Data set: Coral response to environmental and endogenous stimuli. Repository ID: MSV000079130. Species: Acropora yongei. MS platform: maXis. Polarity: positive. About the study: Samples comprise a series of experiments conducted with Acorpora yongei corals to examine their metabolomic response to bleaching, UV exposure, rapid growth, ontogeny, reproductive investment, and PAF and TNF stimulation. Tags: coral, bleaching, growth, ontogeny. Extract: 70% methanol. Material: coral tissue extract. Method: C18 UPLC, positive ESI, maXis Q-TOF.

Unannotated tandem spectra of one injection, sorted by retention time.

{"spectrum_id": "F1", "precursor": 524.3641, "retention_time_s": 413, "msms": [[98.982, 10], [104.109, 47], [106.048, 9], [122.103, 9], [125.002, 9], [137.134, 12], [155.013, 11], [167.998, 9], [168.936, 11], [173.018, 11], [184.074, 100], [185.074, 15], [186.094, 9], [187.165, 10], [258.113, 10], [264.053, 9], [279.131, 8], [285.078, 9], [291.236, 9], [309.140, 9], [334.225, 10], [341.225, 9], [341.306, 50], [342.310, 28], [355.217, 8], [447.292, 9], [464.346, 11], [524.369, 26]]}

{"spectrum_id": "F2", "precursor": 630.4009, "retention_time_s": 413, "msms": [[146.980, 15], [169.195, 17], [220.947, 14], [226.947, 16], [243.100, 18], [278.185, 15], [288.928, 15], [291.145, 16], [315.145, 17], [319.129, 15], [319.161, 14], [363.218, 39], [364.223, 19], [393.289, 14], [401.234, 17], [433.225, 20], [436.790, 18], [447.336, 58], [448.375, 17], [449.348, 18], [450.835, 20], [460.867, 19], [495.338, 20], [499.266, 16], [527.299, 18], [562.970, 21], [571.337, 100], [572.343, 41]]}

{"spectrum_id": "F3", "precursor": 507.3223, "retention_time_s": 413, "msms": [[139.026, 10], [149.025, 12], [163.042, 12], [190.898, 8], [193.004, 8], [193.082, 9], [232.073, 8], [235.960, 9], [239.074, 13], [301.207, 8], [304.910, 12], [313.202, 8], [322.841, 8], [335.146, 7], [360.148, 9], [365.166, 13], [371.167, 8], [371.218, 8], [373.230, 7], [385.263, 12], [399.323, 10], [405.271, 9], [445.299, 7], [450.243, 11], [462.286, 7], [473.214, 14], [505.340, 8], [507.328, 100]]}

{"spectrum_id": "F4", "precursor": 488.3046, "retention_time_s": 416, "msms": [[97.022, 3], [109.101, 3], [120.967, 9], [136.934, 3], [138.972, 3], [145.996, 20], [159.989, 3], [164.007, 4], [176.992, 76], [178.000, 4], [180.956, 4], [195.003, 10], [212.971, 4], [223.120, 3], [260.023, 4], [294.303, 3], [300.934, 3], [347.299, 4], [364.079, 4], [365.296, 5], [366.299, 3], [419.194, 3], [427.257, 8], [432.124, 3], [445.268, 100], [446.271, 17], [447.271, 8], [486.361, 3]]}

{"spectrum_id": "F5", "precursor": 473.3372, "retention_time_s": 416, "msms": [[105.070, 12], [115.056, 10], [164.154, 9], [167.975, 11], [185.140, 9], [209.045, 12], [244.287, 6], [245.218, 14], [289.084, 6], [298.117, 10], [323.148, 7], [332.884, 10], [336.170, 12], [371.280, 13], [387.329, 12], [389.203, 9], [389.270, 9], [454.294, 9], [471.303, 11], [471.333, 10], [473.344, 100]]}

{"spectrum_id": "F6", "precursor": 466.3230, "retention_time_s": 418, "msms": [[142.026, 3], [155.008, 6], [294.316, 100], [295.318, 23], [296.317, 4], [312.325, 19], [313.329, 5], [392.293, 5], [448.313, 3], [466.329, 4]]}

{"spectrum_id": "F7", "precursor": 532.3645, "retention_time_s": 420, "msms": [[104.107, 46], [104.130, 12], [105.105, 16], [124.081, 14], [146.986, 19], [151.148, 12], [163.924, 11], [205.997, 15], [210.931, 13], [216.986, 12], [218.975, 15], [224.877, 12], [226.950, 12], [247.200, 15], [272.071, 16], [352.865, 14], [358.669, 12], [360.888, 11], [373.176, 12], [429.278, 12], [430.287, 12], [443.013, 13], [451.168, 13], [472.288, 14], [473.302, 100], [474.303, 27], [475.309, 14], [488.312, 14]]}

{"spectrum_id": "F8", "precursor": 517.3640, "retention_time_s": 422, "msms": [[107.963, 12], [134.066, 11], [168.068, 12], [232.925, 12], [246.909, 10], [261.121, 11], [266.074, 10], [267.964, 11], [291.233, 14], [314.111, 13], [349.330, 12], [353.131, 11], [355.225, 12], [356.155, 11], [374.173, 10], [374.916, 10], [375.166, 13], [391.200, 11], [400.358, 15], [405.170, 12], [417.314, 13], [418.807, 11], [443.168, 11], [453.179, 11], [481.340, 12], [515.131, 15], [515.208, 13], [517.369, 100]]}

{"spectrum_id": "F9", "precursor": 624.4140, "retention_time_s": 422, "msms": [[135.005, 22], [171.108, 14], [183.071, 16], [184.073, 100], [184.103, 20], [185.076, 28], [200.933, 14], [200.952, 22], [210.111, 19], [226.950, 23], [303.234, 13], [319.228, 13], [329.967, 14], [332.927, 16], [352.253, 13], [355.229, 16], [400.238, 14], [423.135, 16], [439.210, 17], [445.322, 14], [455.206, 15], [510.336, 17], [546.295, 14], [565.297, 15], [569.323, 22], [592.748, 15], [621.407, 15], [622.062, 15]]}

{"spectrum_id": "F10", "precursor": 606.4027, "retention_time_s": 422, "msms": [[115.050, 12], [159.081, 12], [184.073, 100], [184.104, 8], [185.075, 12], [209.071, 16], [265.944, 14], [272.094, 11], [302.150, 8], [327.211, 12], [338.923, 13], [355.176, 10], [363.285, 10], [377.912, 14], [380.221, 14], [399.253, 11], [425.829, 10], [446.913, 14], [456.902, 10], [464.209, 9], [467.241, 12], [475.225, 9], [547.379, 10], [549.294, 8], [558.056, 12], [558.404, 9], [603.416, 9], [604.027, 8]]}

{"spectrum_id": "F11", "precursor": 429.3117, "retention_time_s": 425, "msms": [[145.095, 13], [158.965, 14], [162.945, 13], [184.069, 11], [187.154, 16], [222.078, 12], [230.058, 13], [236.805, 10], [237.059, 12], [245.055, 14], [257.164, 12], [275.129, 10], [276.150, 11], [290.981, 16], [310.916, 13], [311.285, 11], [311.309, 12], [326.933, 14], [331.269, 9], [343.216, 9], [351.849, 11], [369.211, 13], [372.245, 10], [375.208, 14], [425.254, 13], [427.257, 13], [427.325, 11], [429.316, 100]]}

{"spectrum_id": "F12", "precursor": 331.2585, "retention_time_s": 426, "msms": [[91.078, 18], [103.059, 18], [105.070, 63], [106.072, 20], [116.059, 19], [117.071, 22], [118.072, 21], [119.085, 100], [120.092, 20], [131.087, 21], [145.108, 26], [146.109, 19], [147.121, 20], [158.099, 19], [159.115, 45], [161.125, 20], [163.067, 21], [163.151, 21], [171.116, 21], [178.892, 19], [187.145, 18], [188.916, 23], [199.140, 19], [200.152, 24], [233.162, 21], [243.069, 22], [243.177, 19], [307.166, 21]]}

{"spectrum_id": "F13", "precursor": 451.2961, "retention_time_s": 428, "msms": [[134.036, 17], [147.040, 34], [148.042, 18], [184.131, 20], [204.110, 18], [225.107, 16], [229.123, 18], [235.127, 16], [251.165, 16], [254.939, 18], [309.210, 18], [313.093, 17], [333.206, 20], [335.213, 16], [349.174, 21], [355.168, 20], [357.198, 31], [357.229, 17], [383.258, 22], [384.256, 18], [391.283, 17], [393.175, 20], [400.264, 29], [415.282, 27], [433.289, 100], [434.289, 35], [435.299, 19], [451.299, 49]]}

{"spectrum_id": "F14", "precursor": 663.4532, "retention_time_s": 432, "msms": [[158.966, 42], [171.116, 50], [184.075, 99], [226.953, 100], [237.161, 47], [264.920, 40], [279.115, 50], [301.128, 50], [304.890, 48], [315.022, 52], [317.209, 55], [322.934, 47], [323.156, 40], [325.202, 46], [353.218, 41], [373.896, 47], [382.328, 44], [389.231, 62], [390.901, 42], [395.214, 49], [396.223, 40], [397.238, 37], [399.240, 61], [449.239, 48], [469.158, 50], [489.478, 50], [491.387, 41], [563.438, 41]]}

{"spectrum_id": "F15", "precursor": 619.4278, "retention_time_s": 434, "msms": [[158.966, 14], [184.076, 15], [204.953, 14], [226.951, 12], [229.120, 12], [236.934, 17], [252.887, 16], [275.932, 18], [277.230, 13], [288.921, 11], [296.107, 19], [303.126, 13], [315.220, 16], [323.120, 16], [353.195, 12], [355.232, 13], [373.134, 16], [415.069, 13], [416.254, 11], [448.345, 13], [486.138, 15], [499.204, 14], [516.266, 15], [569.302, 14], [577.149, 15], [617.257, 14], [617.425, 12], [619.435, 100]]}

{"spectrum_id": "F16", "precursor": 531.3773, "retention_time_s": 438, "msms": [[108.086, 5], [143.070, 6], [167.035, 4], [171.097, 5], [200.950, 6], [213.162, 5], [250.938, 5], [262.103, 5], [262.923, 5], [279.078, 4], [328.144, 5], [329.204, 4], [335.218, 4], [338.865, 5], [351.200, 6], [353.208, 6], [370.865, 5], [373.165, 4], [393.257, 5], [399.239, 4], [408.289, 5], [423.119, 5], [425.275, 6], [473.297, 8], [481.213, 5], [529.288, 6], [529.346, 4], [531.384, 100]]}

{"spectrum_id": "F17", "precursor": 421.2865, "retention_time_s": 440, "msms": [[129.051, 16], [147.046, 12], [147.083, 14], [150.095, 12], [155.085, 14], [185.070, 13], [204.107, 16], [215.011, 14], [225.069, 12], [240.923, 15], [252.144, 12], [266.084, 12], [271.163, 11], [310.163, 16], [332.194, 36], [333.309, 11], [345.129, 15], [345.281, 11], [353.206, 12], [363.292, 11], [370.034, 12], [385.225, 11], [385.269, 16], [394.360, 12], [403.281, 100], [404.282, 21], [405.282, 12], [406.253, 13]]}

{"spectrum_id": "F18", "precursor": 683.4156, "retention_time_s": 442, "msms": [[158.966, 6], [179.103, 9], [200.950, 8], [216.924, 7], [234.940, 8], [237.154, 7], [295.935, 9], [313.068, 10], [314.887, 7], [324.896, 8], [327.164, 7], [350.883, 6], [353.208, 100], [353.273, 6], [354.210, 22], [355.215, 9], [356.230, 9], [392.879, 7], [401.270, 7], [403.286, 8], [404.834, 7], [421.299, 8], [449.331, 9], [467.301, 7], [474.804, 8], [519.123, 9], [525.130, 7], [578.808, 10]]}

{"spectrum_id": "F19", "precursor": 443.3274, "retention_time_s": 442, "msms": [[201.018, 13], [206.924, 10], [209.874, 4], [220.935, 8], [227.100, 7], [230.949, 8], [236.918, 11], [238.963, 9], [277.097, 10], [279.091, 12], [283.001, 9], [297.093, 11], [307.173, 4], [361.376, 10], [365.835, 10], [385.232, 10], [393.198, 9], [401.278, 4], [425.189, 10], [443.332, 100]]}

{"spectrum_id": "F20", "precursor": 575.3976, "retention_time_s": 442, "msms": [[158.963, 100], [164.932, 72], [173.076, 83], [182.111, 58], [200.964, 87], [220.935, 72], [226.058, 64], [238.963, 58], [263.132, 97], [288.137, 59], [308.888, 68], [329.212, 72], [333.203, 58], [353.217, 46], [357.155, 61], [361.906, 44], [386.280, 61], [399.271, 78], [421.266, 71], [423.266, 83], [425.189, 46], [437.193, 46], [439.143, 46], [518.656, 77], [536.805, 67], [559.250, 58], [573.115, 52], [573.338, 61]]}

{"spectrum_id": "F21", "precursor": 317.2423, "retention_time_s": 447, "msms": [[92.057, 18], [104.057, 19], [105.068, 92], [114.975, 22], [117.069, 42], [118.069, 18], [119.085, 100], [128.064, 18], [129.071, 38], [130.073, 21], [131.084, 71], [133.102, 41], [143.085, 20], [145.103, 53], [146.111, 18], [157.100, 51], [159.114, 57], [161.129, 17], [163.108, 19], [167.088, 17], [171.116, 18], [175.150, 25], [183.116, 32], [201.128, 27], [201.165, 22], [211.148, 25], [244.984, 18], [285.209, 18]]}

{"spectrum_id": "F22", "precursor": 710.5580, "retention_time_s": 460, "msms": [[197.974, 6], [202.063, 9], [222.179, 8], [226.952, 8], [288.918, 6], [291.246, 9], [328.829, 7], [355.224, 100], [356.226, 44], [357.229, 11], [358.225, 6], [371.065, 7], [375.194, 7], [378.335, 52], [379.222, 80], [379.334, 13], [379.364, 10], [380.226, 37], [380.338, 6], [381.240, 8], [381.305, 6], [383.258, 6], [440.283, 9], [504.375, 9], [510.948, 6], [523.285, 7], [569.311, 8], [707.525, 7]]}

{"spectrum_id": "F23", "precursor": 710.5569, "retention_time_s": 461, "msms": [[158.963, 7], [207.096, 7], [234.121, 7], [285.182, 7], [293.138, 7], [304.907, 10], [336.937, 7], [353.196, 7], [355.223, 100], [356.230, 25], [357.234, 8], [378.332, 74], [379.219, 37], [379.342, 8], [380.227, 18], [381.231, 13], [385.259, 7], [400.254, 7], [401.665, 8], [410.887, 7], [428.853, 9], [439.285, 10], [440.875, 8], [442.142, 7], [525.376, 7], [526.411, 8], [593.257, 7], [641.353, 7]]}

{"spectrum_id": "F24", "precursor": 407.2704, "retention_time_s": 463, "msms": [[107.083, 11], [128.117, 9], [149.022, 15], [167.107, 14], [169.045, 14], [173.132, 11], [177.132, 14], [183.115, 7], [184.072, 10], [249.855, 7], [261.080, 8], [281.178, 13], [282.179, 4], [285.149, 11], [292.896, 6], [295.151, 39], [296.148, 13], [300.158, 6], [307.128, 11], [335.143, 7], [349.119, 9], [349.197, 13], [359.182, 10], [361.154, 11], [374.177, 6], [389.306, 10], [405.255, 7], [407.275, 100]]}

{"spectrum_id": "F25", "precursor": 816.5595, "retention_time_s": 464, "msms": [[104.104, 12], [133.086, 10], [158.964, 11], [184.074, 100], [185.064, 11], [185.083, 13], [200.956, 12], [205.088, 11], [226.945, 13], [270.986, 14], [372.823, 11], [389.216, 10], [392.864, 14], [394.890, 10], [404.923, 9], [411.897, 11], [418.877, 11], [437.873, 11], [508.334, 10], [515.322, 12], [582.887, 10], [620.411, 19], [621.413, 11], [679.084, 10], [799.523, 14], [799.602, 10], [814.561, 10], [816.566, 52]]}

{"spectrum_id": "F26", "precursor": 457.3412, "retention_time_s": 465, "msms": [[130.998, 91], [177.114, 24], [209.117, 59], [210.920, 36], [261.134, 77], [313.149, 94], [313.191, 77], [313.230, 50], [317.301, 50], [331.774, 27], [335.204, 100], [343.128, 59], [356.160, 79], [379.311, 59], [387.267, 67], [391.144, 62], [395.246, 59], [398.342, 79], [400.239, 70], [419.297, 50], [427.231, 89], [438.135, 83], [455.304, 36], [455.381, 64]]}

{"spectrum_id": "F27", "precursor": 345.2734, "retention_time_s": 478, "msms": [[104.065, 20], [105.070, 100], [107.086, 19], [117.068, 18], [118.075, 16], [119.087, 31], [120.089, 18], [121.100, 16], [128.058, 17], [131.087, 43], [133.100, 35], [134.105, 20], [135.117, 37], [137.128, 18], [141.068, 30], [145.100, 26], [146.110, 16], [147.111, 33], [150.139, 18], [159.114, 16], [161.134, 18], [166.909, 16], [169.104, 15], [175.149, 18], [187.111, 18], [187.152, 20], [226.169, 18], [240.257, 23]]}

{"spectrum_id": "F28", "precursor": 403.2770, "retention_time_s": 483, "msms": [[123.088, 7], [135.079, 8], [140.964, 7], [149.134, 10], [163.148, 7], [170.105, 9], [179.143, 11], [192.112, 7], [197.079, 8], [244.912, 8], [269.213, 6], [273.156, 7], [293.070, 7], [302.144, 8], [305.147, 8], [307.278, 9], [331.260, 7], [361.210, 7], [363.291, 35], [364.292, 20], [365.303, 7], [373.153, 7], [385.271, 100], [385.955, 8], [386.274, 11], [386.317, 8], [387.278, 7], [403.278, 6]]}

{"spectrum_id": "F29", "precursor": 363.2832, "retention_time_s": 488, "msms": [[96.971, 36], [105.069, 68], [107.049, 52], [108.089, 30], [109.063, 31], [117.069, 24], [121.063, 30], [123.077, 33], [123.117, 27], [124.086, 37], [129.069, 26], [131.083, 28], [133.099, 36], [135.087, 40], [143.084, 31], [148.115, 30], [149.095, 27], [158.961, 38], [168.934, 38], [175.109, 42], [179.142, 100], [189.120, 36], [192.151, 28], [209.106, 36], [209.140, 31], [235.206, 34], [259.173, 29], [344.154, 35]]}

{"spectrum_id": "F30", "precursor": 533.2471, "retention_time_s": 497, "msms": [[122.995, 12], [227.947, 13], [251.130, 13], [262.926, 10], [265.173, 14], [309.210, 11], [337.174, 11], [386.428, 13], [395.483, 15], [405.792, 13], [422.902, 10], [431.313, 12], [432.305, 11], [451.325, 10], [453.174, 11], [472.210, 15], [477.250, 13], [478.280, 14], [489.214, 10], [489.249, 12], [500.231, 11], [505.265, 10], [509.384, 10], [515.243, 100], [515.366, 17], [516.246, 30], [519.236, 12], [531.346, 16]]}

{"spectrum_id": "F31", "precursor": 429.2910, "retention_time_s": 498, "msms": [[90.979, 24], [109.103, 13], [134.101, 17], [158.964, 58], [160.937, 5], [170.999, 19], [179.137, 18], [184.076, 24], [215.111, 13], [249.273, 12], [301.217, 17], [309.149, 13], [316.171, 11], [335.244, 13], [345.229, 10], [361.233, 15], [374.154, 14], [389.308, 4], [397.250, 14], [398.270, 13], [405.255, 13], [411.284, 38], [412.289, 21], [427.235, 8], [427.339, 100], [427.457, 18], [427.486, 8], [429.296, 15]]}

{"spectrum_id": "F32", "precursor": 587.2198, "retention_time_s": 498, "msms": [[162.937, 55], [199.146, 55], [209.077, 73], [226.949, 68], [270.298, 51], [281.137, 41], [281.287, 43], [309.140, 42], [323.184, 45], [383.878, 46], [389.199, 45], [404.294, 57], [422.268, 44], [429.303, 57], [455.232, 62], [473.154, 47], [483.202, 42], [501.233, 47], [508.289, 72], [511.213, 99], [512.222, 43], [519.327, 48], [527.188, 86], [527.217, 89], [528.198, 44], [543.243, 100], [544.242, 80], [545.254, 43]]}

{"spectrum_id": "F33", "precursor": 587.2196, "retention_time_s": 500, "msms": [[128.956, 8], [158.958, 10], [184.885, 8], [200.953, 7], [222.099, 7], [249.163, 7], [293.158, 11], [301.217, 6], [311.141, 8], [314.835, 6], [388.881, 7], [442.301, 6], [456.225, 7], [481.187, 7], [483.217, 6], [484.218, 11], [485.249, 6], [501.211, 7], [512.215, 6], [513.227, 7], [527.193, 9], [528.205, 10], [530.223, 6], [541.959, 7], [543.240, 18], [544.251, 9], [571.454, 6], [587.228, 100]]}

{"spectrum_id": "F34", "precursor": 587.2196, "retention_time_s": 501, "msms": [[107.970, 5], [158.962, 10], [193.084, 5], [250.081, 7], [264.208, 5], [270.966, 5], [272.987, 5], [317.182, 9], [335.196, 7], [367.241, 6], [371.164, 5], [385.212, 5], [405.214, 5], [483.206, 7], [484.220, 5], [497.049, 5], [499.194, 6], [512.221, 9], [527.201, 5], [531.057, 6], [541.236, 5], [543.243, 16], [544.254, 8], [550.820, 5], [551.343, 7], [555.327, 5], [583.423, 5], [587.226, 100]]}

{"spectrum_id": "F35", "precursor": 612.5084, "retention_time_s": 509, "msms": [[123.047, 32], [125.070, 26], [125.097, 41], [129.982, 31], [139.113, 36], [147.114, 27], [153.124, 30], [158.974, 26], [159.117, 39], [165.160, 26], [171.064, 30], [171.116, 25], [185.100, 38], [195.167, 25], [195.187, 33], [200.951, 35], [226.957, 30], [240.246, 27], [257.108, 37], [257.244, 33], [260.132, 29], [297.206, 100], [298.203, 29], [355.120, 26], [367.204, 27], [508.186, 27], [541.112, 34], [610.699, 27]]}

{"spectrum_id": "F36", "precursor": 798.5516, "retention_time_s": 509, "msms": [[104.108, 8], [107.048, 9], [119.083, 7], [132.988, 7], [133.107, 6], [184.037, 6], [184.073, 100], [184.111, 8], [185.070, 7], [186.081, 7], [226.948, 7], [242.917, 7], [255.127, 8], [265.961, 8], [306.891, 7], [307.858, 9], [460.919, 7], [483.345, 7], [517.140, 8], [528.846, 8], [560.363, 6], [624.836, 8], [780.550, 22], [781.549, 12], [782.552, 9], [794.585, 7], [796.555, 7], [798.558, 12]]}

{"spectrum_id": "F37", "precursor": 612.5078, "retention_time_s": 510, "msms": [[124.121, 46], [125.092, 44], [133.100, 47], [150.120, 42], [172.130, 77], [196.175, 38], [200.947, 100], [205.087, 50], [235.139, 40], [237.108, 55], [239.236, 49], [253.143, 48], [257.111, 39], [262.926, 57], [269.132, 47], [269.171, 47], [271.976, 58], [275.922, 41], [292.906, 34], [297.209, 61], [298.208, 91], [305.119, 44], [331.194, 40], [333.174, 36], [355.135, 47], [382.285, 47], [397.266, 54], [421.242, 44]]}

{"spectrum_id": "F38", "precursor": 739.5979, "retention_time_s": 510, "msms": [[175.955, 13], [184.075, 19], [200.947, 15], [204.097, 14], [226.945, 18], [228.955, 18], [242.920, 14], [254.945, 17], [283.116, 15], [310.910, 13], [330.253, 17], [330.904, 19], [330.933, 15], [337.935, 16], [378.377, 14], [381.295, 100], [382.300, 27], [383.268, 16], [383.308, 24], [401.930, 16], [405.195, 14], [465.862, 14], [505.878, 12], [633.461, 12], [634.829, 14], [676.410, 17], [737.383, 12], [737.491, 12]]}

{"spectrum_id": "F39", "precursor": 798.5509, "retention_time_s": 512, "msms": [[104.108, 9], [161.015, 14], [183.131, 10], [184.072, 100], [185.075, 8], [186.081, 8], [226.949, 13], [242.914, 8], [243.941, 8], [252.887, 10], [281.280, 10], [326.898, 10], [336.922, 10], [383.254, 11], [388.858, 9], [430.900, 9], [438.168, 11], [456.847, 10], [482.354, 14], [530.833, 8], [544.078, 9], [560.880, 11], [595.455, 8], [610.083, 8], [685.492, 8], [780.576, 8], [792.766, 8], [796.548, 12]]}

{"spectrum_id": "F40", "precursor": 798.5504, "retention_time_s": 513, "msms": [[95.087, 10], [134.999, 10], [184.073, 100], [185.078, 22], [216.924, 9], [226.949, 21], [272.134, 12], [278.886, 8], [301.905, 11], [336.930, 11], [352.892, 8], [362.937, 8], [374.878, 10], [413.267, 10], [424.267, 8], [469.227, 10], [469.327, 10], [471.251, 12], [497.898, 11], [526.870, 9], [570.865, 8], [595.864, 9], [602.455, 11], [620.431, 8], [755.926, 10], [780.543, 11], [791.631, 8], [796.552, 17]]}

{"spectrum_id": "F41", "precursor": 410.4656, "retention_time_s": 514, "msms": [[92.059, 7], [150.127, 14], [166.085, 10], [186.219, 20], [197.112, 10], [197.168, 5], [235.087, 10], [242.272, 8], [295.997, 9], [343.128, 9], [363.187, 7], [371.230, 7], [389.192, 11], [405.997, 3], [408.342, 8], [410.470, 100]]}

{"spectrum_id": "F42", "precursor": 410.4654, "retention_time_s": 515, "msms": [[105.071, 8], [123.046, 10], [186.222, 10], [221.080, 6], [242.282, 3], [242.995, 4], [243.292, 9], [245.187, 6], [270.321, 10], [289.165, 8], [333.203, 4], [351.835, 8], [362.346, 9], [393.207, 6], [405.776, 4], [410.471, 100]]}

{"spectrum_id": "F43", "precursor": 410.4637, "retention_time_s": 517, "msms": [[135.001, 68], [139.076, 63], [145.103, 84], [174.956, 82], [184.070, 87], [197.068, 100], [214.251, 50], [227.122, 69], [287.280, 75], [293.169, 40], [326.190, 47], [336.185, 77], [341.144, 53], [348.227, 56], [364.163, 49], [367.268, 63], [408.270, 53]]}

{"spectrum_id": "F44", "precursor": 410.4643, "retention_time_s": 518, "msms": [[125.021, 16], [135.077, 13], [195.095, 12], [243.290, 9], [252.913, 6], [252.992, 8], [304.049, 10], [314.182, 16], [345.100, 13], [347.036, 12], [352.186, 12], [353.203, 11], [371.169, 15], [405.271, 9], [408.282, 11], [410.470, 100]]}

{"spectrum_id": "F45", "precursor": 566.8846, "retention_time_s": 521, "msms": [[78.067, 16], [128.949, 15], [158.964, 30], [160.974, 14], [177.087, 21], [209.114, 13], [209.145, 12], [221.106, 6], [226.872, 15], [226.952, 100], [262.925, 14], [272.909, 13], [293.199, 5], [297.265, 6], [298.807, 6], [302.136, 9], [303.882, 16], [335.116, 17], [362.917, 29], [379.236, 16], [385.240, 15], [399.943, 20], [429.125, 9], [429.306, 15], [437.838, 8], [438.984, 13], [549.289, 13], [564.343, 16]]}

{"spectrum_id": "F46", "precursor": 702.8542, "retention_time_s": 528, "msms": [[216.918, 11], [226.951, 100], [236.162, 15], [249.103, 12], [285.138, 12], [294.934, 32], [331.944, 16], [347.150, 12], [360.903, 12], [362.864, 17], [362.904, 11], [362.933, 20], [366.155, 9], [366.894, 10], [369.032, 11], [387.188, 12], [398.941, 10], [446.913, 10], [453.132, 10], [488.465, 14], [493.108, 16], [495.214, 14], [502.820, 14], [526.262, 10], [566.896, 10], [570.408, 12], [622.493, 18], [631.483, 14]]}

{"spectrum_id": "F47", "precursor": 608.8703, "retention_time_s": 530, "msms": [[158.966, 12], [159.114, 15], [177.034, 15], [200.951, 100], [226.953, 28], [242.951, 12], [249.159, 12], [289.151, 13], [309.161, 16], [327.218, 8], [336.928, 9], [378.916, 19], [404.902, 11], [447.381, 8], [472.894, 12], [484.226, 9], [496.455, 15], [502.259, 10], [533.261, 15], [559.858, 10], [576.391, 20], [576.874, 16], [606.422, 6]]}

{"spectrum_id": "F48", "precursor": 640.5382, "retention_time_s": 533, "msms": [[144.103, 48], [175.149, 55], [195.174, 91], [196.183, 37], [200.963, 45], [213.195, 36], [226.949, 47], [243.937, 31], [249.251, 42], [267.264, 44], [285.275, 63], [295.185, 55], [296.201, 59], [297.206, 100], [297.286, 42], [298.199, 41], [299.207, 47], [301.135, 35], [307.069, 31], [312.959, 41], [369.201, 57], [371.165, 37], [420.145, 34], [437.889, 40], [527.135, 40], [574.489, 35], [597.156, 41], [638.547, 70]]}

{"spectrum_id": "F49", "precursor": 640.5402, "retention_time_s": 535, "msms": [[95.087, 5], [123.114, 6], [125.099, 6], [135.114, 5], [158.966, 5], [164.157, 5], [177.167, 11], [184.888, 5], [193.162, 6], [195.174, 15], [226.951, 9], [246.197, 6], [267.264, 6], [285.274, 9], [297.203, 48], [297.261, 7], [298.205, 15], [319.197, 6], [352.903, 5], [366.319, 7], [397.322, 5], [437.873, 5], [439.369, 5], [455.355, 5], [465.321, 6], [556.788, 6], [583.444, 6], [640.549, 100]]}

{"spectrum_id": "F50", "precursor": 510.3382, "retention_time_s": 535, "msms": [[158.959, 17], [171.098, 14], [202.044, 14], [236.925, 13], [281.094, 14], [286.906, 19], [298.915, 9], [301.916, 12], [304.866, 11], [306.891, 13], [336.930, 18], [337.248, 10], [362.304, 12], [375.931, 11], [394.340, 11], [398.270, 11], [417.176, 9], [439.380, 14], [440.379, 14], [468.357, 16], [469.223, 15], [472.245, 12], [485.866, 19], [507.324, 18], [508.336, 20], [508.478, 14], [508.549, 13], [510.339, 100]]}

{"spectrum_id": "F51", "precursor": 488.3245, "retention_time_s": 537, "msms": [[200.948, 43], [201.010, 40], [211.087, 78], [216.924, 88], [226.951, 100], [276.928, 79], [303.196, 71], [323.711, 91], [333.367, 47], [354.135, 60], [361.309, 53], [395.001, 69], [415.373, 47], [419.240, 63], [427.194, 51], [445.350, 57], [451.123, 60], [467.814, 56], [473.397, 69], [483.863, 28], [485.353, 99], [485.813, 43], [485.941, 28], [486.226, 54]]}
